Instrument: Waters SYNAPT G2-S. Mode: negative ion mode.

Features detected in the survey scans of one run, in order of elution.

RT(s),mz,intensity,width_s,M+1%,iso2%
633,672.674,2.4e2,35,-,-
633,732.716,1.8e2,20,-,-
633,271.061,1.7e2,32,-,-
633,521.904,1.6e2,25,-,-
636,782.723,5.6e2,25,-,-
636,766.757,5.4e2,25,-,-
636,594.742,4.1e2,85,-,-
636,300.811,2.7e2,23,-,-
636,578.856,2.6e2,28,-,-
636,444.884,2.4e2,65,-,-
636,233.970,2.3e2,70,-,-
636,758.804,2.2e2,45,-,-
636,796.689,1.7e2,28,-,-
640,348.882,1.6e3,125,21,-
640,212.909,1.5e3,158,-,-
640,307.191,1.5e3,41,-,-
640,307.155,1.3e3,32,-,-
640,814.673,5.3e2,48,-,-
640,308.159,4.6e2,25,-,-
640,546.271,3.6e2,106,-,-
640,684.717,3.1e2,76,-,-
640,417.869,2.9e2,28,-,-
640,505.222,2.8e2,45,-,-
640,537.878,2.2e2,28,-,-
645,567.064,9.1e2,21,-,-
645,277.145,4.1e2,45,-,-
645,309.150,3.0e2,23,-,-
645,249.959,2.9e2,28,-,-
645,822.699,2.9e2,50,-,-
645,788.734,2.5e2,36,-,-
645,596.831,2.0e2,25,-,-
648,449.303,6.2e2,73,-,-
648,468.964,6.2e2,23,-,-
653,337.201,1.7e3,36,24,-
653,239.064,4.1e2,25,-,-
653,453.918,2.7e2,28,-,-
653,172.942,2.6e2,85,-,-
653,746.694,2.2e2,36,-,-
656,374.817,3.1e2,45,-,-
656,501.827,2.7e2,60,-,-
656,804.702,2.7e2,23,-,-
656,132.868,2.3e2,68,-,-
656,128.036,2.2e2,25,-,-
661,416.863,4.2e2,36,-,-
661,448.810,3.7e2,32,-,-
661,450.309,3.3e2,106,-,-
661,485.854,3.2e2,25,-,-
661,710.724,2.6e2,23,-,-
661,673.848,2.3e2,32,-,-
661,805.719,1.6e2,28,-,-
664,433.053,1.3e3,36,38,-
664,736.726,6.4e2,92,-,-
664,349.105,5.6e2,32,-,-
664,183.012,4.5e2,56,-,-
664,569.030,3.9e2,28,-,-
664,303.197,3.4e2,33,-,-
664,202.881,3.2e2,61,-,-
664,493.350,2.9e2,57,-,-
664,166.955,2.2e2,56,-,-
668,323.102,7.0e2,25,-,-
668,840.768,7.0e2,43,-,-
668,449.026,5.0e2,25,-,-
668,537.087,4.0e2,43,-,-
668,184.983,3.6e2,35,-,-
668,621.044,3.3e2,20,-,-
668,705.006,3.0e2,20,-,-
668,389.066,2.9e2,25,-,-
668,381.225,1.6e2,36,-,-
673,365.135,1.4e3,40,-,-
673,469.102,9.3e2,25,-,-
673,485.078,5.9e2,20,-,-
673,553.060,5.8e2,20,-,-
673,401.117,5.7e2,23,-,-
673,637.015,5.4e2,20,-,-
673,405.059,4.7e2,28,-,-
673,790.744,3.8e2,81,-,-
673,365.068,3.4e2,28,-,-
673,689.031,2.9e2,32,-,-
673,772.984,2.6e2,28,-,-
673,417.091,2.4e2,15,-,-
673,421.033,1.8e2,28,-,-
676,295.155,9.5e2,28,-,-
676,586.790,3.1e2,36,-,-
676,798.790,2.9e2,52,-,-
676,553.278,2.5e2,23,-,-
676,364.868,2.1e2,23,-,-
681,213.014,5.0e2,105,-,-
681,653.779,3.4e2,40,-,-
681,721.773,3.3e2,41,-,-
684,724.857,3.9e2,141,-,-
684,636.818,3.3e2,35,-,-
684,330.804,3.1e2,23,-,-
684,612.808,2.6e2,56,-,-
689,584.783,9.3e2,73,-,-
689,720.752,6.5e2,32,44,-
689,470.887,3.3e2,76,-,-
689,353.195,3.0e2,96,-,-
689,250.961,2.2e2,33,-,-
689,518.806,1.9e2,40,-,-
693,576.756,1.9e2,20,-,-
693,800.702,1.9e2,32,-,-
696,516.800,7.3e2,48,-,-
696,132.900,4.5e2,121,-,-
701,570.817,4.4e2,61,-,-
701,752.703,3.8e2,109,-,-
701,538.869,3.7e2,56,-,-
701,329.806,3.4e2,186,-,-
701,448.818,3.3e2,40,-,-
701,233.971,2.6e2,20,-,-
701,177.903,2.4e2,28,-,-
701,669.758,1.8e2,41,-,-
701,365.857,1.6e2,28,-,-
701,281.896,1.4e2,56,-,-
704,406.845,4.7e2,36,-,-
704,630.778,3.3e2,40,-,-
704,796.691,3.1e2,113,-,-
704,374.810,2.8e2,36,-,-
704,610.712,2.3e2,36,-,-
704,187.940,2.2e2,16,-,-
704,806.707,2.1e2,40,-,-
704,266.877,2.1e2,113,-,-
704,518.815,2.1e2,40,-,-
704,732.798,1.9e2,33,-,-
709,794.690,4.0e2,48,-,-
709,478.842,2.4e2,45,-,-
713,432.843,1.0e3,113,-,-
713,637.812,3.2e2,68,-,-
713,606.860,3.1e2,101,-,-
713,512.914,2.7e2,45,-,-
713,228.883,2.6e2,36,-,-
713,728.709,2.6e2,48,-,-
713,272.884,2.5e2,56,-,-
713,742.675,1.9e2,65,-,-
717,491.351,1.7e3,183,-,-
717,706.791,4.4e2,76,-,-
717,237.034,3.8e2,81,-,-
717,324.885,3.6e2,136,-,-
717,318.949,3.0e2,48,-,-
717,662.730,2.9e2,52,-,-
717,569.816,2.5e2,63,-,-
717,349.907,2.3e2,32,-,-
717,146.927,2.0e2,65,-,-
721,338.863,3.9e2,69,-,-
721,448.812,3.6e2,20,-,-
721,528.841,3.3e2,81,-,-
721,821.682,1.8e2,56,-,-
724,820.690,4.9e2,101,-,-
724,196.023,3.4e2,41,-,-
724,752.720,2.5e2,36,-,-
724,406.839,2.5e2,53,-,-
724,578.858,2.2e2,76,-,-
724,186.112,1.6e2,33,-,-
729,396.793,2.3e2,28,-,-
733,610.811,5.4e2,16,-,-
733,842.773,2.6e2,36,-,-
733,184.915,2.2e2,48,-,-
737,364.859,6.8e2,40,-,-
737,789.755,4.7e2,45,-,-
737,553.860,4.2e2,56,-,-
737,654.770,3.9e2,53,-,-
737,728.698,3.3e2,53,-,-
737,689.821,3.2e2,20,-,-
737,202.857,3.1e2,90,-,-
737,736.716,2.8e2,53,-,-
737,616.731,2.2e2,45,-,-
741,668.759,3.9e2,60,-,-
741,670.753,3.6e2,53,-,-
741,374.815,3.2e2,48,-,-
741,698.767,2.8e2,73,-,-
741,129.929,2.7e2,73,-,-
741,737.738,2.6e2,28,-,-
741,816.757,2.5e2,96,-,-
746,137.892,4.8e2,61,-,-
746,290.857,4.2e2,85,-,-
746,493.350,4.1e2,40,-,-
746,239.065,3.4e2,116,-,-
746,228.883,2.7e2,25,-,-
746,434.846,2.6e2,23,-,-
746,768.671,2.2e2,23,-,-
749,348.892,1.7e3,72,-,-
749,178.050,6.7e2,65,-,-
749,138.019,5.9e2,48,-,-
749,145.930,5.7e2,48,-,-
749,448.813,4.1e2,36,-,-
749,820.684,4.0e2,33,-,-
749,705.797,3.6e2,98,-,-
749,680.787,3.3e2,145,-,-
749,128.035,2.5e2,45,-,-
749,330.806,2.3e2,48,-,-
753,339.180,5.8e2,33,-,-
753,187.097,4.2e2,73,-,-
753,294.179,3.3e2,118,-,-
753,313.164,2.7e2,41,-,-
753,518.808,2.7e2,41,-,-
753,177.903,2.3e2,48,-,-
753,374.810,2.1e2,23,-,-
753,296.883,1.8e2,40,-,-
753,428.956,1.8e2,43,-,-
753,585.791,1.6e2,76,-,-
757,341.000,7.2e2,117,-,-
757,518.959,6.8e2,28,-,-
757,710.733,5.5e2,81,-,-
757,338.857,3.4e2,68,-,-
757,271.061,2.8e2,100,-,-
757,602.771,2.4e2,45,-,-
757,224.995,2.4e2,32,-,-
757,213.911,2.2e2,60,-,-
757,806.775,1.7e2,45,-,-
761,157.011,8.8e2,113,-,-
761,668.742,8.4e2,20,-,-
761,684.730,3.5e2,93,-,-
761,726.711,2.8e2,52,-,-
761,721.776,2.6e2,36,-,-
761,213.037,2.4e2,25,-,-
761,183.007,2.2e2,33,-,-
761,842.689,2.0e2,21,-,-
761,580.895,1.9e2,28,-,-
766,381.227,1.3e3,40,20,-
766,490.804,5.7e2,53,-,-
766,722.770,3.9e2,105,-,-
766,730.710,3.2e2,50,-,-
766,714.738,1.5e2,20,-,-
769,492.353,7.2e2,93,-,-
769,209.078,5.2e2,80,-,-
769,402.902,5.2e2,113,-,-
769,460.858,3.8e2,138,-,-
769,376.944,3.4e2,25,-,-
769,377.266,1.8e2,45,-,-
774,135.895,1.0e3,78,-,-
774,355.153,5.5e2,56,-,-
774,822.697,3.5e2,62,-,-
774,841.761,3.2e2,88,-,-
774,838.688,2.9e2,37,-,-
777,560.788,4.0e2,70,-,-
777,118.927,2.6e2,43,-,-
777,417.878,2.6e2,45,-,-
777,356.157,2.3e2,28,-,-
777,512.916,1.8e2,35,-,-
781,389.157,6.0e2,28,-,-
781,213.013,4.0e2,53,-,-
781,728.709,2.9e2,36,-,-
781,494.816,2.9e2,37,-,-
781,594.741,2.8e2,48,-,-
781,251.048,2.5e2,57,-,-
786,432.849,1.1e3,40,-,-
786,574.761,4.5e2,98,-,-
786,812.665,2.9e2,24,-,-
786,501.848,2.6e2,25,-,-
789,364.855,6.9e2,108,-,-
789,170.943,5.5e2,70,-,-
789,806.712,5.4e2,50,-,-
789,340.861,2.6e2,41,-,-
794,293.176,2.2e3,69,15,-
794,652.776,1.8e3,62,-,-
794,328.805,1.7e3,20,-,-
794,762.748,1.4e3,33,-,-
794,846.706,1.1e3,17,-,-
794,322.889,8.1e2,90,-,-
794,432.839,8.1e2,28,-,-
794,196.945,7.6e2,25,-,-
794,280.906,6.2e2,28,-,-
794,738.739,6.2e2,53,-,-
794,752.702,5.4e2,25,-,-
794,254.903,5.0e2,25,-,-
794,266.930,4.6e2,40,-,-
794,848.704,4.5e2,70,-,-
794,326.183,4.3e2,69,-,-
794,479.073,3.9e2,28,-,-
794,406.850,3.3e2,33,-,-
794,349.908,3.2e2,37,-,-
794,501.834,3.1e2,40,-,-
794,644.742,2.6e2,37,-,-
794,526.757,1.8e2,60,-,-
797,238.930,2.4e3,113,-,-
797,736.737,1.7e3,17,-,-
797,584.789,1.7e3,73,-,-
797,790.748,1.3e3,17,-,-
797,694.762,1.3e3,25,-,-
797,830.734,1.2e3,22,-,-
797,102.957,1.2e3,141,-,-
797,183.011,1.2e3,25,-,-
797,842.763,1.1e3,20,-,-
797,722.762,9.5e2,13,-,-
797,542.818,9.3e2,72,-,-
797,778.719,9.0e2,78,-,-
797,841.768,8.8e2,17,-,-
797,321.206,7.7e2,24,-,-
797,474.833,7.6e2,72,-,-
797,586.791,7.2e2,25,-,-
797,570.819,7.0e2,25,-,-
797,626.777,7.0e2,45,-,-
797,125.928,6.9e2,17,-,-
797,696.758,6.8e2,37,-,-
797,612.801,6.8e2,17,-,-
797,780.720,6.6e2,37,-,-
797,832.734,6.5e2,17,-,-
797,544.816,6.4e2,13,-,-
797,418.873,6.3e2,25,-,-
797,849.749,6.3e2,25,-,-
797,764.747,6.2e2,22,-,-
797,654.777,5.9e2,65,-,-
797,128.959,5.7e2,17,-,-
797,265.948,5.6e2,45,-,-
797,628.773,4.8e2,17,-,-
797,350.890,4.5e2,70,-,-
797,735.047,3.4e2,22,-,-
802,306.915,2.2e3,17,-,-
802,342.868,1.5e3,29,-,-
802,129.976,1.0e3,85,-,-
802,275.166,5.7e2,29,-,-
802,104.954,5.0e2,82,-,-
802,369.122,4.8e2,20,-,-
806,146.923,2.1e3,24,-,-
806,157.930,1.3e3,12,-,-
806,114.989,8.3e2,17,-,-
806,408.843,6.8e2,20,-,-
806,684.714,4.7e2,89,-,-
809,187.940,2.3e3,15,-,-
809,231.929,2.1e3,15,-,-
809,135.971,9.7e2,29,-,-
809,132.867,8.6e2,37,-,-
809,235.906,6.4e2,12,-,-
809,287.608,5.9e2,20,-,-
809,129.935,5.8e2,33,-,-
809,328.900,5.1e2,20,-,-
809,177.902,4.6e2,20,-,-
814,164.926,2.0e3,17,-,-
814,279.611,1.8e3,17,-,-
814,114.934,1.7e3,17,-,-
814,280.618,1.6e3,17,29,-
814,118.927,1.1e3,17,-,-
814,184.875,8.9e2,13,-,-
814,238.075,7.2e2,20,-,-
814,196.983,6.9e2,16,-,-
814,166.924,5.4e2,13,-,-
818,224.060,1.6e3,16,31,-
818,150.915,1.0e3,48,-,-
818,149.994,7.2e2,45,-,-
818,246.073,5.9e2,16,-,-
818,396.885,4.9e2,25,-,-
818,326.899,4.3e2,77,-,-
822,146.937,1.5e3,36,-,-
822,194.904,1.1e3,84,-,-
822,265.826,6.6e2,36,-,-
822,185.883,4.2e2,68,-,-
822,311.830,4.1e2,33,-,-
822,376.876,2.0e2,25,-,-
822,227.893,2.0e2,23,-,-
822,221.875,2.0e2,36,-,-
822,187.880,1.9e2,20,-,-
822,376.781,1.8e2,28,-,-
826,392.774,1.6e3,44,14,-
826,167.917,1.2e3,56,-,-
826,143.935,1.0e3,41,-,-
826,443.858,9.9e2,67,-,-
826,323.851,8.2e2,48,-,-
826,240.908,8.1e2,33,-,-
826,261.847,7.1e2,40,-,-
826,173.871,7.0e2,23,-,-
826,263.862,5.6e2,52,-,-
826,346.836,5.4e2,33,-,-
826,225.896,5.3e2,44,-,-
826,162.933,3.7e2,25,-,-
826,443.822,3.3e2,25,-,-
826,309.854,3.3e2,23,-,-
826,445.823,3.2e2,33,-,-
826,482.743,3.2e2,23,-,-
826,456.783,3.1e2,31,-,-
826,324.857,3.1e2,41,-,-
826,416.839,3.1e2,41,-,-
826,329.834,3.1e2,28,-,-
826,390.780,3.1e2,49,-,-
826,388.779,3.0e2,20,-,-
826,537.765,2.9e2,25,-,-
826,463.762,2.6e2,23,-,-
826,410.807,2.5e2,36,-,-
831,424.811,1.7e3,43,16,-
831,262.855,1.5e3,36,-,-
831,488.820,1.2e3,36,-,-
831,211.907,7.5e2,69,-,-
831,166.910,5.6e2,53,-,-
831,278.850,5.6e2,31,-,-
831,218.867,5.5e2,28,-,-
831,117.936,5.3e2,64,-,-
831,229.872,5.2e2,31,-,-
831,582.763,4.0e2,36,-,-
831,227.883,4.0e2,41,-,-
831,244.879,3.9e2,20,-,-
831,605.746,3.9e2,28,-,-
831,433.866,3.7e2,44,-,-
831,407.810,3.6e2,15,-,-
831,217.860,3.2e2,25,-,-
831,618.773,3.0e2,51,-,-
831,395.774,3.0e2,20,-,-
831,149.927,2.6e2,33,-,-
831,486.780,2.6e2,31,-,-
831,379.815,2.5e2,16,-,-
831,437.841,2.5e2,48,-,-
831,312.835,2.4e2,33,-,-
831,475.795,2.3e2,33,-,-
